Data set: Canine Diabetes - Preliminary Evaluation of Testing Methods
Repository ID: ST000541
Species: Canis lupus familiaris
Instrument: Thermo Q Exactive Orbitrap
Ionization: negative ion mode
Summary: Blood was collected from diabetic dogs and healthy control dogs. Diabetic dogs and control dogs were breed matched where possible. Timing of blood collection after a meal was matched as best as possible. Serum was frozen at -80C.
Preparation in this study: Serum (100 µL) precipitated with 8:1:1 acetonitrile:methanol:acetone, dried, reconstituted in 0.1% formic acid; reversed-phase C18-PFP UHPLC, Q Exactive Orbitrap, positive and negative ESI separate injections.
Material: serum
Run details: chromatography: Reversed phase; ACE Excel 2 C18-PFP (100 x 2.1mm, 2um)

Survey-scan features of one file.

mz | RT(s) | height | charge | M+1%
243.8201 | 59 | 1.7e5 | - | -
189.0041 | 59 | 8.8e4 | - | -
169.9529 | 60 | 3.0e5 | - | -
124.0074 | 60 | 1.7e5 | - | -
125.9631 | 60 | 1.6e5 | - | -
199.9998 | 60 | 9.6e4 | - | -
138.9406 | 60 | 5.0e5 | - | -
187.9336 | 60 | 2.9e5 | - | -
115.9343 | 60 | 2.0e5 | - | -
193.0716 | 60 | 1.0e5 | - | -
177.9250 | 60 | 9.2e4 | - | -
229.8606 | 60 | 6.6e5 | - | -
205.0353 | 60 | 1.3e5 | - | -
218.8171 | 60 | 1.3e5 | - | -
285.8405 | 61 | 2.0e5 | - | -
135.9709 | 61 | 1.1e5 | - | -
219.9057 | 61 | 1.1e5 | - | -
201.0264 | 61 | 2.0e5 | 1 | 15
157.0618 | 61 | 1.9e5 | - | -
118.0509 | 61 | 1.7e5 | - | -
115.0148 | 61 | 1.4e5 | - | -
201.8903 | 61 | 1.2e5 | - | -
130.0509 | 61 | 9.5e4 | - | -
256.9906 | 61 | 7.2e5 | 1 | 6
201.1356 | 61 | 4.4e5 | 1 | 8
169.9045 | 61 | 1.8e5 | - | -
158.0206 | 61 | 1.6e5 | - | -
291.0217 | 61 | 1.5e5 | - | -
105.9602 | 61 | 1.2e5 | - | -
203.9057 | 61 | 9.0e4 | - | -
112.9372 | 61 | 9.0e4 | - | -
213.0992 | 61 | 1.5e5 | 1 | 12
220.8140 | 61 | 1.3e5 | - | -
190.0721 | 61 | 2.6e5 | - | -
303.0943 | 62 | 9.1e4 | - | -
171.0412 | 62 | 9.0e4 | - | -
239.0771 | 62 | 2.6e5 | 1 | 8
89.0097 | 62 | 1.9e5 | - | -
172.9405 | 62 | 1.7e5 | - | -
190.9284 | 63 | 2.0e5 | - | -
126.0197 | 63 | 4.8e5 | - | -
197.8079 | 63 | 1.8e5 | - | -
244.9914 | 63 | 1.3e5 | - | -
234.0260 | 63 | 1.1e5 | - | -
198.9363 | 63 | 1.1e5 | - | -
115.0036 | 63 | 2.6e5 | - | -
187.1087 | 63 | 1.5e5 | - | -
195.8109 | 63 | 1.4e5 | - | -
260.0885 | 63 | 1.3e5 | - | -
156.9754 | 64 | 5.0e5 | - | -
298.9168 | 64 | 1.8e5 | - | -
173.0457 | 64 | 1.6e5 | - | -
84.9902 | 64 | 1.3e5 | - | -
79.9564 | 64 | 1.1e5 | - | -
264.9649 | 64 | 1.1e5 | - | -
163.0612 | 64 | 2.9e5 | 1 | 8
146.9386 | 64 | 1.4e5 | - | -
222.0076 | 64 | 3.8e5 | - | -
149.0454 | 64 | 1.7e5 | - | -
163.0248 | 64 | 5.5e5 | 1 | 6
178.0542 | 64 | 1.1e5 | - | -
254.9494 | 65 | 1.4e5 | - | -
293.0811 | 65 | 1.4e5 | - | -
192.9787 | 65 | 2.9e5 | - | -
79.9564 | 65 | 2.6e5 | - | -
139.0513 | 65 | 2.0e5 | - | -
125.9907 | 65 | 2.0e5 | - | -
196.0726 | 65 | 7.1e5 | 1 | 9
236.9685 | 65 | 6.6e5 | 1 | 5
272.9719 | 65 | 2.7e5 | - | -
299.0552 | 65 | 1.6e5 | - | -
342.9283 | 65 | 1.2e5 | - | -
89.0752 | 65 | 1.1e5 | - | -
286.0678 | 65 | 1.0e5 | - | -
164.9837 | 65 | 2.2e5 | - | -
244.9404 | 65 | 2.1e5 | - | -
182.9498 | 65 | 1.5e5 | - | -
225.0437 | 66 | 3.6e5 | 1 | 12
222.9354 | 66 | 1.4e5 | - | -
222.9585 | 66 | 1.4e5 | - | -
247.0933 | 66 | 1.7e5 | - | -
205.9562 | 66 | 1.1e5 | - | -
215.0153 | 66 | 9.3e4 | - | -
175.0246 | 66 | 2.9e5 | 1 | 10
131.0349 | 66 | 2.4e5 | 1 | 5
164.8359 | 66 | 2.0e5 | - | -
187.8420 | 66 | 9.0e4 | - | -
183.8482 | 66 | 6.7e5 | 1 | 4
242.9434 | 66 | 9.9e4 | - | -
262.0016 | 67 | 2.2e5 | - | -
160.0615 | 67 | 2.1e5 | - | -
191.0197 | 67 | 6.0e5 | 1 | 7
148.9545 | 67 | 2.7e5 | - | -
246.0294 | 67 | 1.9e5 | - | -
132.9950 | 67 | 1.7e5 | - | -
151.0070 | 67 | 9.4e4 | - | -
206.8545 | 67 | 4.8e5 | - | -
218.9457 | 67 | 3.0e5 | - | -
208.8514 | 67 | 1.9e5 | - | -
250.9863 | 67 | 1.6e5 | - | -
204.9796 | 67 | 1.5e5 | - | -
193.9503 | 67 | 1.2e5 | - | -
187.0356 | 68 | 1.3e5 | - | -
146.9612 | 68 | 1.8e5 | - | -
199.9999 | 68 | 1.0e5 | - | -
100.9878 | 68 | 1.4e5 | - | -
248.9926 | 68 | 1.3e5 | - | -
187.0224 | 68 | 3.0e5 | - | -
231.0120 | 68 | 2.3e5 | - | -
176.9936 | 68 | 1.2e5 | - | -
103.0035 | 68 | 4.0e5 | 1 | 5
145.0617 | 68 | 1.1e5 | - | -
115.0400 | 69 | 1.7e5 | - | -
130.0509 | 69 | 1.2e5 | - | -
111.0198 | 69 | 1.6e5 | - | -
146.9386 | 69 | 1.1e5 | - | -
155.0098 | 70 | 3.8e5 | - | -
203.0672 | 70 | 1.6e5 | - | -
217.0525 | 70 | 1.1e5 | - | -
208.9534 | 70 | 9.0e4 | - | -
323.0281 | 70 | 1.0e5 | - | -
237.0049 | 70 | 9.7e4 | - | -
235.0389 | 70 | 3.9e5 | 1 | 6
236.0596 | 70 | 1.2e5 | - | -
98.0244 | 70 | 1.2e5 | - | -
174.0882 | 70 | 1.0e5 | - | -
160.0616 | 70 | 1.0e5 | - | -
158.0457 | 71 | 2.5e5 | - | -
251.0772 | 71 | 1.7e5 | - | -
161.0090 | 71 | 1.7e5 | - | -
330.9955 | 71 | 1.4e5 | - | -
74.0241 | 71 | 1.3e5 | - | -
155.8740 | 71 | 9.7e4 | - | -
89.1132 | 71 | 2.6e5 | - | -
88.9654 | 71 | 2.3e5 | - | -
135.0185 | 71 | 1.2e5 | - | -
278.1243 | 71 | 1.1e5 | - | -
188.0561 | 71 | 9.1e4 | - | -
158.0150 | 71 | 9.0e4 | - | -
350.9517 | 71 | 9.4e4 | - | -
270.9438 | 71 | 1.9e5 | - | -
90.9920 | 72 | 5.9e5 | - | -
103.0146 | 72 | 1.5e5 | - | -
278.9805 | 72 | 1.4e5 | - | -
84.0086 | 72 | 1.2e5 | - | -
208.9830 | 72 | 1.1e5 | - | -
117.0386 | 72 | 9.7e4 | - | -
262.9719 | 72 | 3.9e5 | - | -
203.0424 | 72 | 1.0e5 | - | -
146.9830 | 72 | 7.4e5 | - | -
306.9979 | 72 | 2.5e5 | - | -
323.0071 | 72 | 1.3e5 | - | -
208.9736 | 72 | 6.2e5 | - | -
146.0458 | 72 | 3.3e5 | - | -
375.0221 | 72 | 1.2e5 | - | -
245.0279 | 72 | 1.0e5 | - | -
253.0936 | 73 | 2.7e5 | - | -
168.0414 | 73 | 1.2e5 | - | -
202.9778 | 73 | 1.2e5 | - | -
124.0074 | 73 | 1.0e5 | - | -
350.9517 | 73 | 9.6e4 | - | -
179.0561 | 73 | 7.3e5 | 1 | 7
129.0168 | 73 | 5.3e5 | - | -
264.9653 | 73 | 2.9e5 | - | -
115.0205 | 73 | 2.2e5 | - | -
269.0252 | 73 | 1.6e5 | - | -
268.9777 | 73 | 1.3e5 | - | -
202.0049 | 73 | 1.1e5 | - | -
96.9691 | 73 | 5.7e5 | - | -
263.0703 | 73 | 5.0e5 | - | -
244.9911 | 73 | 3.9e5 | - | -
125.0011 | 73 | 3.5e5 | - | -
203.0140 | 73 | 2.9e5 | - | -
178.9939 | 73 | 2.8e5 | - | -
232.9389 | 73 | 2.6e5 | - | -
128.0353 | 73 | 2.1e5 | - | -
100.9877 | 73 | 2.0e5 | - | -
243.0599 | 73 | 2.0e5 | - | -
115.0036 | 73 | 1.7e5 | - | -
193.0352 | 73 | 1.6e5 | - | -
220.9757 | 73 | 1.5e5 | - | -
269.0876 | 73 | 1.5e5 | - | -
313.0514 | 73 | 1.1e5 | - | -
159.0296 | 73 | 1.0e5 | - | -
188.0199 | 73 | 1.0e5 | - | -
305.0305 | 73 | 9.6e4 | - | -
221.0777 | 73 | 6.4e5 | 1 | 6
117.0193 | 73 | 6.1e5 | - | -
88.0402 | 73 | 5.4e5 | - | -
218.9820 | 73 | 5.2e5 | - | -
307.0345 | 73 | 4.9e5 | - | -
71.0131 | 73 | 4.6e5 | - | -
188.9490 | 73 | 2.7e5 | - | -
221.0120 | 73 | 2.0e5 | - | -
144.0301 | 73 | 1.6e5 | - | -
303.1308 | 73 | 1.5e5 | - | -
148.0073 | 73 | 1.5e5 | - | -
313.0039 | 73 | 1.4e5 | - | -
254.0339 | 73 | 1.0e5 | - | -
217.0119 | 73 | 1.0e5 | - | -
232.9748 | 73 | 3.8e5 | - | -
278.1242 | 73 | 3.7e5 | - | -
163.0611 | 73 | 2.4e5 | - | -
368.1199 | 73 | 1.1e5 | - | -
231.0313 | 73 | 1.1e5 | - | -
217.0827 | 74 | 4.4e5 | - | -
188.0563 | 74 | 2.5e5 | - | -
210.0880 | 74 | 2.3e5 | - | -
231.0485 | 74 | 1.2e5 | - | -
188.0928 | 74 | 1.2e5 | - | -
82.9537 | 74 | 1.1e5 | - | -
167.0227 | 74 | 1.0e5 | - | -
126.9980 | 74 | 9.8e4 | - | -
173.0090 | 74 | 3.9e5 | - | -
148.9799 | 74 | 2.7e5 | - | -
147.0298 | 74 | 2.3e5 | - | -
217.0524 | 74 | 2.2e5 | - | -
224.9992 | 74 | 1.3e5 | - | -
145.0142 | 74 | 3.6e5 | - | -
112.9988 | 74 | 2.5e5 | - | -
306.9615 | 74 | 2.0e5 | - | -
234.1345 | 74 | 1.7e5 | - | -
265.0942 | 74 | 1.1e5 | - | -
324.0933 | 74 | 2.5e5 | 1 | 20
112.0039 | 74 | 9.3e4 | - | -
91.0283 | 75 | 3.4e5 | - | -
88.0037 | 75 | 2.8e5 | - | -
169.0617 | 75 | 2.2e5 | - | -
176.0563 | 75 | 1.8e5 | - | -
130.0146 | 75 | 1.7e5 | - | -
165.0226 | 76 | 2.2e5 | - | -
197.8079 | 76 | 2.7e5 | - | -
195.8109 | 76 | 1.9e5 | - | -
247.0566 | 76 | 1.3e5 | - | -
199.8049 | 76 | 1.2e5 | - | -
299.0856 | 76 | 1.4e5 | - | -
245.0304 | 76 | 1.2e5 | - | -
299.0495 | 76 | 2.6e5 | - | -
285.0383 | 76 | 1.5e5 | - | -
307.0213 | 76 | 1.0e5 | - | -
277.0675 | 77 | 7.5e5 | 1 | 14
317.0299 | 77 | 8.9e4 | - | -
175.0243 | 77 | 1.1e5 | - | -
217.1192 | 78 | 3.2e5 | 1 | 10
192.0335 | 78 | 1.9e5 | - | -
180.0500 | 79 | 1.0e5 | - | -
146.0459 | 79 | 4.5e5 | 1 | 7
246.0416 | 79 | 1.6e5 | 1 | 11
221.0301 | 79 | 1.5e5 | 1 | 8
89.0749 | 79 | 1.4e5 | - | -
88.8992 | 79 | 1.3e5 | - | -
222.9356 | 79 | 1.3e5 | - | -
351.0566 | 79 | 4.6e5 | 1 | 15
146.9385 | 80 | 1.8e5 | - | -
100.9878 | 80 | 1.3e5 | - | -
145.0254 | 80 | 1.1e5 | - | -
180.0335 | 81 | 1.3e5 | - | -
291.0833 | 81 | 6.4e5 | 1 | 13
245.0777 | 81 | 4.7e5 | 1 | 11
111.0199 | 81 | 3.9e5 | 1 | 6
335.0733 | 81 | 3.2e5 | 1 | 13
144.0302 | 82 | 1.7e5 | - | -
281.0543 | 82 | 5.8e5 | 1 | 10
100.9878 | 82 | 1.5e5 | - | -
92.0067 | 83 | 1.6e5 | - | -
169.0176 | 83 | 3.2e5 | - | -
160.8420 | 83 | 6.6e5 | - | -
162.8391 | 83 | 6.3e5 | - | -
100.9878 | 83 | 1.8e5 | - | -
97.0039 | 83 | 1.3e5 | - | -
175.0723 | 83 | 2.5e5 | - | -
260.0207 | 83 | 1.4e5 | 1 | 6
321.9912 | 83 | 1.3e5 | - | -
203.0494 | 83 | 9.5e4 | - | -
278.0014 | 83 | 4.3e5 | 1 | 8
132.9950 | 83 | 2.8e5 | - | -
192.0335 | 83 | 1.9e5 | - | -
265.0675 | 83 | 1.3e5 | - | -
148.9545 | 84 | 2.1e5 | - | -
221.9405 | 84 | 1.7e5 | - | -
210.9722 | 84 | 1.4e5 | - | -
293.9740 | 84 | 1.4e5 | - | -
164.0387 | 84 | 1.9e5 | - | -
418.9029 | 84 | 1.4e5 | - | -
222.0076 | 84 | 9.6e4 | - | -
168.9812 | 84 | 2.4e5 | - | -
131.0462 | 84 | 9.1e4 | - | -
311.0496 | 85 | 2.7e5 | 1 | 15
153.0304 | 85 | 1.9e5 | 1 | 5
195.0331 | 85 | 1.0e5 | - | -
341.0286 | 85 | 3.0e5 | 1 | 11
355.0394 | 85 | 1.5e5 | 1 | 13
305.0627 | 85 | 9.5e4 | - | -
204.0876 | 86 | 2.0e5 | - | -
89.0749 | 87 | 1.4e5 | - | -
88.8992 | 87 | 1.3e5 | - | -
126.9360 | 87 | 1.0e5 | - | -
84.9903 | 88 | 1.4e5 | - | -
197.8079 | 89 | 1.8e5 | - | -
195.8109 | 89 | 1.5e5 | - | -
255.8220 | 89 | 1.3e5 | - | -
257.8190 | 89 | 1.2e5 | - | -
240.9278 | 89 | 9.3e4 | - | -
298.9168 | 90 | 2.9e5 | 1 | 13
204.9796 | 90 | 1.7e5 | - | -
190.9284 | 90 | 2.6e5 | - | -
135.0122 | 90 | 1.3e5 | - | -
89.0752 | 91 | 9.2e4 | - | -
164.9272 | 92 | 2.1e5 | - | -
102.9566 | 92 | 2.3e5 | - | -
242.9435 | 92 | 1.7e5 | - | -
152.9784 | 92 | 1.1e5 | - | -
104.9536 | 92 | 9.7e4 | - | -
134.8654 | 92 | 9.1e4 | - | -
217.0827 | 92 | 9.1e4 | - | -
386.0816 | 93 | 6.9e5 | 1 | 15
340.0759 | 93 | 3.3e5 | 1 | 12
581.1614 | 93 | 2.2e5 | 1 | 25
335.0833 | 93 | 1.7e5 | 1 | 14
406.1467 | 93 | 1.7e5 | 1 | 20
373.0996 | 93 | 1.1e5 | - | -
408.0891 | 93 | 3.5e5 | 1 | 16
545.1845 | 93 | 2.1e5 | 1 | 26
180.9733 | 93 | 1.8e5 | - | -
256.0937 | 93 | 1.4e5 | - | -
399.0341 | 93 | 1.4e5 | 1 | 25
573.1795 | 93 | 1.2e5 | - | -
391.0625 | 93 | 7.1e5 | 1 | 19
300.0836 | 93 | 4.6e5 | 1 | 11
334.0891 | 93 | 4.4e5 | - | -
416.0616 | 93 | 3.5e5 | 1 | 15
347.0730 | 93 | 2.1e5 | - | -
160.0616 | 93 | 1.3e5 | - | -
270.0733 | 93 | 1.1e5 | - | -
302.0994 | 93 | 1.0e5 | - | -
301.0678 | 93 | 5.9e5 | 1 | 14
390.0788 | 93 | 3.9e5 | - | -
316.0787 | 93 | 3.2e5 | 1 | 15
430.0713 | 93 | 2.7e5 | 1 | 15
360.0683 | 93 | 1.1e5 | - | -
398.0513 | 93 | 9.8e4 | - | -
376.0528 | 93 | 9.3e4 | - | -
119.0349 | 93 | 8.9e4 | - | -
412.1475 | 94 | 1.6e5 | 1 | 18
346.0570 | 94 | 1.6e5 | - | -
191.0197 | 94 | 1.5e5 | - | -
440.1422 | 94 | 1.3e5 | 1 | 23
89.0748 | 94 | 9.7e4 | - | -
167.0461 | 94 | 2.3e5 | 1 | 9
121.0407 | 94 | 1.3e5 | - | -
123.0564 | 95 | 3.3e5 | - | -
288.0836 | 95 | 3.6e5 | 1 | 13
242.0782 | 95 | 3.5e5 | 1 | 10
402.1150 | 95 | 2.6e5 | 1 | 16
144.0778 | 95 | 1.0e5 | - | -
100.9878 | 96 | 1.9e5 | - | -
164.8360 | 96 | 1.1e5 | - | -
160.8420 | 97 | 4.0e5 | - | -
162.8391 | 97 | 3.9e5 | - | -
173.9865 | 97 | 2.3e5 | - | -
158.0457 | 97 | 1.1e5 | - | -
93.0076 | 97 | 9.0e4 | - | -
240.9964 | 97 | 1.5e5 | - | -
197.0066 | 97 | 2.8e5 | 1 | 8
89.0752 | 97 | 1.5e5 | - | -
85.0290 | 97 | 1.1e5 | - | -
258.9772 | 97 | 1.0e5 | - | -
88.8989 | 98 | 1.1e5 | - | -
88.9011 | 98 | 1.1e5 | - | -
248.9690 | 98 | 1.0e5 | - | -
154.9187 | 98 | 1.1e5 | - | -
197.8079 | 99 | 2.7e5 | - | -
267.1096 | 99 | 1.1e5 | 1 | 12
257.8190 | 99 | 9.9e4 | - | -
199.8050 | 100 | 1.3e5 | - | -
116.0353 | 100 | 4.4e5 | 1 | 5
195.8109 | 100 | 2.2e5 | - | -
185.0566 | 100 | 1.3e5 | - | -
88.9011 | 100 | 1.1e5 | - | -
89.0749 | 101 | 1.2e5 | - | -
255.8220 | 101 | 1.0e5 | - | -
298.9167 | 101 | 3.8e5 | - | -
88.8990 | 101 | 1.2e5 | - | -
216.9092 | 101 | 5.1e5 | - | -
226.9179 | 101 | 2.5e5 | - | -
186.9296 | 101 | 1.1e5 | - | -
115.0036 | 101 | 9.1e4 | - | -
194.9274 | 101 | 6.7e5 | - | -
164.9474 | 101 | 5.2e5 | - | -
270.9075 | 101 | 1.7e5 | - | -
186.9553 | 101 | 1.5e5 | - | -
98.9641 | 101 | 9.4e4 | - | -
232.9744 | 102 | 2.6e5 | - | -
105.9602 | 102 | 1.7e5 | - | -
118.9420 | 102 | 4.0e5 | - | -
98.9556 | 103 | 4.5e5 | - | -
214.9502 | 103 | 1.5e5 | - | -
196.8848 | 103 | 1.2e5 | - | -
180.9124 | 103 | 1.2e5 | - | -
196.9214 | 103 | 9.5e4 | - | -
